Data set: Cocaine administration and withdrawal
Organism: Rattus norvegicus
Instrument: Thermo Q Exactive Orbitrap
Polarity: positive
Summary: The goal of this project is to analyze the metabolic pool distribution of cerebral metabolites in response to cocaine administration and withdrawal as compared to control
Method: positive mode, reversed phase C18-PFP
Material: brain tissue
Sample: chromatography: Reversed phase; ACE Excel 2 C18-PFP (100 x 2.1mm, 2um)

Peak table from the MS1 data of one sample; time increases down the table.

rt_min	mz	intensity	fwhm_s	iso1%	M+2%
5.12	196.8	1.4e5	18	-	-
5.13	278.0	1.7e5	3	-	-
5.13	246.1	1.5e5	2	22	-
5.13	283.2	1.3e5	2	-	-
5.15	165.0	1.5e5	26	-	-
5.15	260.0	2.8e5	2	20	-
5.17	324.4	1.4e6	2	23	5
5.17	323.5	2.5e5	2	-	-
5.17	346.3	1.6e5	2	-	-
5.18	332.0	5.9e5	2	21	-
5.19	337.3	3.3e5	2	19	-
5.20	612.2	1.7e5	2	40	16
5.20	341.9	1.6e5	2	-	-
5.23	284.1	1.7e5	2	25	16
5.25	279.1	3.8e5	3	20	-
5.25	313.1	2.3e5	2	-	-
5.25	301.2	1.3e5	3	-	-
5.26	378.2	1.6e7	2	21	4
5.26	361.1	4.6e6	2	21	4
5.26	383.3	2.3e6	2	20	4
5.26	329.9	3.6e5	2	17	-
5.26	335.2	1.7e5	3	-	-
5.27	334.1	3.5e5	2	-	-
5.27	339.3	2.0e5	2	21	10
5.27	272.0	1.6e5	2	-	-
5.32	87.1	4.8e5	25	8	-
5.33	872.5	1.5e5	6	-	-
5.33	290.1	1.7e5	3	23	-
5.34	206.2	1.4e5	2	24	-
5.34	550.7	1.3e5	2	-	-
5.36	666.1	5.9e5	7	45	-
5.39	450.2	1.7e7	2	25	4
5.39	433.1	6.0e6	2	25	4
5.39	455.4	4.0e6	2	27	4
5.39	492.1	1.9e5	2	-	-
5.40	96.1	1.4e5	5	-	-
5.43	198.9	1.7e5	6	-	-
5.43	494.4	1.4e5	2	27	-
5.45	102.2	4.2e5	5	11	-
5.45	873.5	1.5e5	5	-	-
5.47	520.4	1.4e5	2	-	-
5.48	394.2	2.7e5	2	25	-
5.48	522.3	1.6e7	2	28	5
5.48	505.2	4.1e6	2	27	6
5.48	527.5	4.0e6	2	31	6
5.48	564.1	1.8e5	2	48	-
5.48	280.1	1.8e5	2	-	-
5.48	264.4	1.6e5	2	-	-
5.49	272.5	1.6e5	2	24	-
5.49	281.2	1.6e5	2	-	-
5.50	504.6	3.1e5	3	-	-
5.50	370.3	3.1e5	2	27	-
5.53	346.2	2.1e5	2	31	-
5.54	665.5	2.2e5	3	-	-
5.56	396.2	4.8e5	2	24	-
5.56	401.3	1.7e5	2	30	-
5.57	594.3	9.9e6	2	33	7
5.57	599.6	2.5e6	2	32	7
5.57	577.2	1.8e6	2	33	7
5.57	480.3	2.5e5	2	28	-
5.59	372.2	3.8e5	2	22	-
5.61	96.8	5.7e5	3	4	-
5.65	873.5	2.8e5	22	-	-
5.66	665.7	5.4e5	3	-	-
5.67	666.4	7.4e6	2	34	9
5.67	671.6	2.2e6	2	35	10
5.67	649.3	1.0e6	2	31	7
5.68	348.2	2.4e5	2	25	-
5.68	322.2	1.4e5	2	32	-
5.71	374.1	9.2e5	2	22	5
5.71	734.5	3.4e5	2	-	-
5.71	379.3	2.4e5	2	26	-
5.76	738.4	1.2e6	2	42	11
5.76	378.4	3.0e5	2	-	-
5.76	743.7	2.2e5	2	41	17
5.76	721.2	2.0e5	2	36	8
5.84	665.5	3.2e5	7	-	-
5.86	810.4	2.5e5	2	58	15
5.86	414.3	1.6e5	2	45	18
5.88	872.5	4.6e5	22	-	-
5.89	369.4	5.0e5	5	39	17
5.89	391.1	2.6e5	2	22	29
5.90	376.1	5.8e5	2	20	-
5.90	388.1	2.2e5	2	26	-
5.90	739.1	2.2e5	2	33	16
5.90	381.4	1.6e5	3	26	-
5.95	161.0	1.6e5	34	-	-
5.96	198.9	1.8e5	5	-	-
5.97	417.4	4.3e5	2	28	5
5.98	807.7	1.5e6	3	-	-
5.98	810.2	1.1e6	3	-	-
5.98	454.0	3.4e5	3	30	7
5.99	806.3	1.5e7	3	-	-
5.99	395.2	1.1e7	2	25	4
5.99	811.0	6.2e6	2	41	12
5.99	410.9	4.1e5	3	-	-
5.99	809.8	3.4e5	3	-	-
5.99	809.1	2.2e5	3	-	-
5.99	619.5	1.7e5	2	-	-
5.99	410.0	1.6e5	3	-	-
5.99	495.8	1.6e5	3	-	-
5.99	623.4	1.9e6	2	-	-
5.99	624.1	1.7e6	2	-	-
5.99	625.2	1.2e6	2	44	-
5.99	411.7	7.6e5	3	36	5
5.99	946.8	2.7e5	2	-	-
5.99	819.2	2.5e5	2	56	-
6.00	503.2	2.9e5	2	35	-
6.00	896.8	2.3e5	2	49	-
6.00	426.3	2.2e5	2	-	-
6.00	820.9	1.3e5	3	-	-
6.01	505.3	1.5e5	2	-	-
6.01	507.3	1.5e5	2	31	23
6.01	204.1	2.5e5	4	-	-
6.03	206.6	8.4e5	3	-	-
6.03	174.9	7.1e5	3	-	-
6.03	208.7	4.3e5	3	11	-
6.03	330.0	2.7e5	3	-	-
6.03	282.7	2.5e5	14	10	-
6.03	176.1	1.9e5	3	-	-
6.03	328.1	1.8e5	3	-	-
6.03	268.7	1.5e5	16	-	-
6.04	204.8	1.3e6	3	-	-
6.04	173.0	1.2e6	3	-	-
6.04	326.7	5.9e5	3	-	-
6.04	328.8	5.6e5	3	-	-
6.04	330.8	5.3e5	3	26	-
6.04	177.0	4.1e5	3	-	-
6.04	160.9	2.7e5	2	-	-
6.04	332.8	2.5e5	3	26	-
6.04	198.9	2.4e5	20	-	-
6.04	207.9	2.3e5	3	-	-
6.04	288.6	2.2e5	2	-	-
6.04	256.8	2.1e5	3	12	20
6.07	96.8	3.8e5	10	-	-
6.10	668.2	1.7e5	14	-	-
6.14	666.2	1.2e6	14	-	-
6.14	872.5	3.9e5	14	59	-
6.14	898.5	2.8e5	13	-	-
6.15	369.3	2.8e5	14	-	-
6.19	899.5	1.6e5	14	-	-
6.20	667.2	6.2e5	14	-	-
6.20	665.5	2.8e5	12	-	-
6.25	186.9	2.8e5	7	-	-
6.25	87.2	2.9e5	17	-	-
6.26	181.0	4.8e5	20	-	-
6.26	165.0	3.0e5	9	-	-
6.27	206.6	1.9e5	3	-	-
6.27	175.0	1.6e5	3	-	-
6.28	139.1	2.9e5	6	-	-
6.28	212.6	2.0e5	7	-	-
6.30	195.2	3.0e5	16	-	-
6.30	125.2	1.7e5	8	12	-
6.30	182.0	3.8e5	5	18	-
6.30	180.3	2.5e5	12	-	-
6.31	194.0	1.6e5	12	-	-
6.32	195.8	1.8e6	9	20	7
6.32	96.9	1.4e6	13	3	-
6.32	164.2	1.4e5	13	-	-
6.39	209.8	1.6e5	33	-	-
